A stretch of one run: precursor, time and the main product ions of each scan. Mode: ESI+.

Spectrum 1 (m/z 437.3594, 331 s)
{437.3602, 999}; {397.3683, 509}; {415.2091, 120}; {415.3774, 107}; {323.3339, 51}; {59.0633, 22}; {415.0635, 21}; {415.3079, 17}; {343.1883, 15}; {195.0354, 15}; {305.3170, 15}; {397.4156, 14}; {393.0355, 14}; {341.3583, 13}; {333.0143, 11}; {221.0855, 10}; {314.9768, 9}; {344.2018, 7}; {293.1784, 6}; {396.9872, 6}; {243.0909, 6}; {362.2113, 5}; {210.1857, 5}; {313.0197, 5}.

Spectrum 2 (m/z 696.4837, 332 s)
{437.3611, 999}; {397.3683, 201}; {679.4592, 194}; {696.4850, 163}; {636.0179, 55}; {637.5077, 27}; {415.3788, 26}; {661.4418, 23}; {618.0067, 22}; {654.1767, 18}; {437.2667, 16}; {437.4866, 16}; {581.5607, 15}; {323.3283, 15}; {415.2018, 15}; {402.3324, 15}; {437.1933, 14}; {344.1953, 12}; {618.0380, 11}; {343.1857, 11}; {415.0612, 11}; {133.0634, 11}.

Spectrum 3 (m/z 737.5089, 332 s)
{730.5397, 999}; {184.0731, 474}; {737.5101, 278}; {596.4751, 21}; {59.0635, 11}.

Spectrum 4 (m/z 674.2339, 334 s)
{613.5203, 999}; {616.1771, 854}; {674.2291, 175}; {614.1832, 124}; {327.2906, 100}; {557.1650, 40}; {441.9858, 16}.

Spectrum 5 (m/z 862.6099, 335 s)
{804.5559, 999}; {826.5389, 740}; {862.6077, 229}; {643.4699, 227}; {767.4627, 197}; {184.0731, 139}; {808.5871, 38}; {621.4878, 22}; {632.1776, 19}; {826.1992, 12}; {777.5219, 12}.

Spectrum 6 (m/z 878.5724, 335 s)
{878.5667, 999}; {804.5558, 328}; {184.0729, 110}; {862.6101, 64}; {819.4852, 39}; {695.4944, 37}; {826.5401, 29}; {601.5200, 25}; {862.5157, 14}; {818.4980, 11}; {694.4928, 11}; {875.7982, 8}; {767.4609, 7}; {643.4727, 6}; {861.5470, 6}; {777.5280, 6}.

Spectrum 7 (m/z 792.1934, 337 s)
{792.1969, 999}; {752.5204, 645}; {598.1660, 193}; {184.0726, 65}; {569.4562, 64}; {693.4457, 64}; {616.1776, 53}; {781.5520, 17}; {547.4739, 15}; {780.5511, 14}; {706.0883, 11}; {339.2896, 11}; {615.1726, 7}; {750.1442, 6}.

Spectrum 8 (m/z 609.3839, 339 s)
{572.5241, 999}; {554.5133, 611}; {572.4292, 233}; {609.3808, 195}; {551.3310, 154}; {282.2794, 143}; {495.2680, 116}; {439.2000, 116}; {536.5109, 90}; {429.3747, 85}; {264.2697, 80}; {383.1413, 59}; {300.2916, 49}; {447.3842, 46}; {265.2537, 43}; {554.4141, 42}; {526.4341, 41}; {393.0297, 36}; {59.0642, 36}; {415.2045, 34}; {536.4910, 25}; {327.0782, 22}; {272.2611, 18}; {411.3696, 17}; {572.3986, 13}; {518.4755, 13}; {289.2209, 13}; {551.4829, 12}; {252.2663, 12}; {555.3351, 12}; {554.4335, 11}; {551.3593, 11}; {537.3876, 11}; {506.4978, 10}.

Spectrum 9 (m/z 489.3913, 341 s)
{489.3957, 999}; {429.3770, 848}; {419.3554, 431}; {177.0904, 273}; {364.3635, 154}; {165.0897, 80}; {137.0954, 71}; {149.0224, 59}; {131.0872, 54}; {401.3388, 54}; {359.1993, 51}; {153.0515, 50}; {419.3103, 46}; {289.2095, 46}; {391.3640, 44}; {153.0877, 39}; {359.2896, 38}; {191.1403, 37}; {419.4288, 37}; {411.3683, 36}; {149.0951, 35}; {373.3056, 35}; {219.1458, 33}; {303.2342, 31}; {179.1079, 30}; {175.1538, 30}; {57.0709, 24}; {163.0753, 23}; {279.2008, 22}; {151.0775, 22}; {205.1141, 19}; {434.1297, 19}; {191.1058, 19}; {401.3812, 18}; {173.1355, 18}; {163.1173, 17}.

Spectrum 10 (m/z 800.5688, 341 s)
{800.5783, 999}; {489.3952, 417}; {429.3741, 382}; {184.0721, 298}; {483.3849, 221}; {419.3517, 104}; {364.3598, 99}; {501.3749, 89}; {411.0510, 79}; {341.3071, 65}; {177.0904, 54}; {477.3341, 48}; {345.2759, 46}; {741.4296, 45}; {217.0201, 44}; {518.3326, 44}; {199.1129, 37}; {617.4581, 34}; {383.3699, 32}; {317.2808, 29}; {527.3255, 25}; {401.3454, 25}; {401.3767, 25}; {303.2275, 19}; {501.4990, 18}; {489.4376, 18}; {448.9926, 17}; {341.2839, 15}; {191.1444, 15}; {291.2321, 14}; {501.0512, 12}; {221.1603, 12}; {219.1364, 12}; {218.0264, 12}; {489.3533, 12}; {489.4710, 12}.

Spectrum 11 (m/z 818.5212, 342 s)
{802.5389, 999}; {619.4709, 317}; {743.4628, 301}; {818.5142, 188}; {597.4902, 29}; {759.4344, 24}; {184.0728, 17}; {800.5754, 14}; {311.2567, 10}.

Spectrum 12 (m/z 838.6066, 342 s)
{780.5554, 999}; {830.5727, 363}; {184.0737, 277}; {838.6086, 223}.

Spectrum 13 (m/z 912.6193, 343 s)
{876.5553, 999}; {854.5700, 570}; {780.5558, 224}; {693.4882, 209}; {817.4816, 172}; {652.5377, 98}; {184.0732, 81}; {838.6075, 44}; {651.5354, 18}; {852.5428, 17}; {827.5446, 13}; {838.5428, 12}; {778.5307, 12}; {671.5021, 10}.

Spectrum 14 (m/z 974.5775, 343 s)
{780.5551, 999}; {974.5852, 318}; {854.5687, 266}; {876.5556, 159}; {912.5905, 113}; {184.0730, 107}; {652.5382, 39}; {693.4905, 28}; {817.4769, 18}; {852.5615, 10}.

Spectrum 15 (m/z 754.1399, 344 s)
{718.5676, 999}; {184.0731, 728}; {745.5876, 650}; {703.5794, 483}; {717.5922, 363}; {717.6227, 112}; {745.6334, 86}; {700.5809, 41}; {685.5791, 37}; {699.5863, 37}; {717.5345, 28}; {185.0760, 26}; {745.5063, 17}; {745.5177, 13}.

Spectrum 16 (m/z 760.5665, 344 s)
{760.5703, 999}; {184.0730, 318}; {754.5387, 288}; {745.5812, 193}; {718.5411, 138}; {703.5747, 127}; {717.5922, 125}; {718.5986, 97}; {186.0770, 61}; {185.0758, 59}; {753.5876, 35}; {187.0820, 20}; {699.5771, 18}; {700.5947, 16}; {745.5089, 15}; {727.5682, 13}; {754.6119, 11}; {701.4537, 10}; {758.2038, 8}; {716.3259, 8}; {619.4591, 7}.

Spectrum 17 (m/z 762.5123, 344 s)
{760.5723, 999}; {762.5157, 671}; {621.4890, 352}; {184.0729, 225}; {754.5387, 172}; {745.5869, 120}; {704.5749, 102}; {703.5717, 91}; {717.5964, 59}; {718.5831, 55}; {759.5698, 50}; {185.0780, 43}; {718.5471, 34}; {186.0783, 27}; {718.5194, 26}; {745.5009, 21}; {577.5208, 19}; {760.1709, 17}; {717.5638, 15}; {385.2786, 15}; {573.4886, 14}; {718.6235, 13}; {752.1432, 12}; {619.4747, 11}.

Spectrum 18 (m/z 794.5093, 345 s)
{778.5381, 999}; {595.4694, 219}; {719.4636, 216}; {184.0735, 80}; {573.4897, 51}; {735.4401, 29}; {760.5751, 20}; {185.0761, 19}; {310.3105, 15}; {621.4893, 12}; {762.5059, 11}.

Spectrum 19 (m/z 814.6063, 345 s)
{756.5551, 999}; {814.6078, 205}; {184.0735, 137}; {794.5580, 107}; {778.5386, 52}; {673.5123, 23}.

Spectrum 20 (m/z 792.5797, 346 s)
{184.0731, 999}; {651.5354, 785}; {337.2745, 34}; {790.0500, 34}.

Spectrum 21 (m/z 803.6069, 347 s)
{803.6063, 999}; {792.5554, 433}; {184.0735, 312}; {620.4750, 40}; {744.4688, 39}; {651.5383, 30}; {792.1897, 10}; {785.5959, 10}; {778.5359, 7}.

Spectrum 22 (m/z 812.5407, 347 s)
{671.5031, 999}; {806.5726, 865}; {184.0738, 654}; {618.1837, 150}; {385.2733, 72}; {617.1817, 45}; {627.5312, 34}; {629.5161, 28}; {526.3285, 23}; {623.5027, 19}; {520.3428, 18}; {754.5445, 16}; {544.3382, 15}; {502.3289, 13}; {616.1761, 13}; {809.9507, 12}; {753.5032, 11}.

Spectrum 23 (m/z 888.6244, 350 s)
{628.5390, 999}; {627.5363, 183}; {830.5717, 138}; {828.5553, 121}; {341.3058, 63}; {342.3091, 50}; {645.4872, 41}; {769.4782, 33}; {184.0724, 14}.

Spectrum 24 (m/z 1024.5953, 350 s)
{627.5359, 999}; {830.5722, 243}; {341.3055, 120}; {1024.6022, 69}; {887.5685, 33}; {184.0725, 26}; {904.5466, 24}; {904.5934, 20}; {625.5526, 13}.

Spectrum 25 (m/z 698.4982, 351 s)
{341.3060, 999}; {529.3881, 687}; {681.4766, 681}; {698.5011, 639}; {583.3246, 576}; {547.4004, 561}; {565.3110, 527}; {195.0372, 480}; {413.3299, 418}; {155.0111, 379}; {267.2662, 304}; {421.2820, 186}; {518.4976, 166}; {518.4788, 138}; {429.3286, 135}; {371.0568, 133}; {389.0657, 128}; {264.2642, 127}; {119.0864, 118}; {521.1383, 89}; {317.0665, 69}; {583.3503, 63}; {264.2786, 56}; {656.1661, 44}; {561.3471, 41}; {547.4411, 40}; {243.0305, 40}; {536.5026, 40}; {109.0972, 36}; {638.1516, 33}; {341.2804, 32}; {329.0217, 31}; {656.1896, 22}; {184.0700, 18}.

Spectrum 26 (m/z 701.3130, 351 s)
{681.4735, 999}; {698.5567, 974}; {547.4051, 762}; {698.5040, 705}; {583.3300, 565}; {341.3043, 549}; {413.3304, 502}; {529.3918, 365}; {184.0726, 323}; {267.2704, 277}; {565.3091, 250}; {518.4924, 205}; {656.1795, 178}; {536.5125, 171}; {371.0496, 158}; {317.0614, 131}; {264.2670, 130}; {698.6218, 119}; {421.2730, 118}; {681.4364, 107}; {155.0099, 100}; {429.3199, 93}; {195.0344, 88}; {282.2766, 69}; {547.3635, 57}; {252.2813, 52}; {249.2564, 52}; {656.1335, 42}; {626.1653, 41}; {252.2623, 39}; {411.3044, 33}; {656.1630, 31}; {195.0521, 23}.

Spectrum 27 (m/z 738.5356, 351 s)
{706.5413, 999}; {184.0732, 377}; {738.5322, 285}; {597.4866, 92}; {185.0757, 20}; {186.0781, 14}; {705.5892, 11}.

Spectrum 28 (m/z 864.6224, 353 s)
{806.5723, 999}; {830.5724, 224}; {864.6270, 188}; {184.0735, 149}; {604.5399, 34}.

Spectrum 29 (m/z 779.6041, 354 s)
{746.5620, 999}; {744.5557, 640}; {184.0731, 345}; {720.4674, 268}; {596.4733, 248}; {595.4681, 53}; {185.0765, 40}; {719.4676, 39}; {574.4882, 33}; {146.9807, 27}; {745.5490, 23}; {186.0795, 17}.

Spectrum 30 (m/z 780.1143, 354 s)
{184.0732, 999}; {596.4720, 629}; {746.5610, 554}; {720.4669, 507}; {744.5556, 345}; {574.4908, 86}; {595.4685, 79}; {719.4656, 65}; {597.4764, 50}; {721.4674, 43}; {778.5361, 43}; {146.9821, 25}.

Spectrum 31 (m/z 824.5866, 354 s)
{818.5735, 999}; {824.5818, 638}; {184.0736, 266}; {780.5554, 161}; {779.5437, 53}; {544.3392, 29}.

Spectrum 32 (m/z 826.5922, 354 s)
{826.5949, 999}; {824.5820, 893}; {818.5725, 666}; {184.0731, 292}; {780.5617, 109}; {768.5572, 87}; {808.5840, 50}; {544.3378, 42}; {779.5463, 41}; {767.4700, 18}; {479.1880, 13}; {643.4764, 12}; {632.1666, 11}; {627.5287, 11}; {641.4993, 10}; {652.5424, 9}; {596.4709, 9}.

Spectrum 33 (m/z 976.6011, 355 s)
{782.5707, 999}; {976.6010, 299}; {880.5870, 252}; {909.5458, 118}; {184.0729, 105}; {780.1013, 10}; {826.5983, 10}.

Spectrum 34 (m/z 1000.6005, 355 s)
{806.5723, 999}; {782.5721, 736}; {1000.6016, 323}; {976.5997, 194}; {184.0730, 138}; {880.5903, 35}; {909.5472, 21}.

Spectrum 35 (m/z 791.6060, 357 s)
{791.6044, 999}; {184.0733, 411}; {729.5925, 160}; {778.5381, 105}; {650.5164, 19}; {733.5599, 18}; {370.3542, 17}; {369.3523, 17}; {719.4709, 16}; {745.4765, 16}; {595.4699, 15}; {779.5383, 14}; {608.4734, 14}; {732.4672, 13}; {621.4885, 12}; {773.5978, 9}; {711.5809, 7}; {404.3896, 6}; {789.1002, 6}; {405.3940, 6}; {752.5751, 5}; {606.5505, 5}.

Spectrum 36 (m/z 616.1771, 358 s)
{616.1772, 999}; {369.3521, 142}; {557.1634, 114}; {498.1479, 13}; {161.1319, 10}; {614.2337, 9}; {147.1165, 6}; {215.1794, 6}; {175.1472, 5}.

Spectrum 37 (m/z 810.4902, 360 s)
{794.5713, 999}; {184.0730, 458}; {616.1768, 318}; {185.0761, 25}; {186.0766, 22}; {792.5510, 16}; {611.4944, 15}; {627.5382, 14}; {804.5541, 11}.

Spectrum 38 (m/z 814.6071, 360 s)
{756.5554, 999}; {810.5919, 687}; {616.1767, 450}; {794.5689, 350}; {184.0729, 308}; {810.2053, 288}; {673.5219, 38}; {629.5390, 37}; {809.5853, 30}; {557.1683, 21}; {628.5461, 18}; {627.5306, 17}; {603.0301, 16}; {603.5346, 14}; {804.5480, 13}; {621.0333, 12}; {754.5346, 11}; {631.5201, 11}; {792.5667, 11}; {185.0762, 11}; {812.0063, 11}; {186.0775, 11}; {811.9740, 10}; {550.3243, 10}.

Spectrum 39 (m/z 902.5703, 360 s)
{878.5709, 999}; {695.5029, 325}; {819.4955, 251}; {902.5640, 86}; {756.5532, 37}; {814.5770, 28}; {673.5205, 20}.

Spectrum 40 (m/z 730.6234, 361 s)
{184.0731, 999}; {384.3831, 574}; {311.2955, 195}; {185.0760, 164}; {712.5723, 19}.

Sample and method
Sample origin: Mus musculus
Treatment: western diet (maternal)
Material: plasma
Method: QTOF positive mode
Time: 10.3 months of age
Data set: Metabolomics Workbench ST000779 - GNPS - Lipidomics pilot project for mice exposure to bisphenol A and high fat diets
Tags: Metabolomics Workbench, ST000779, MS analysis
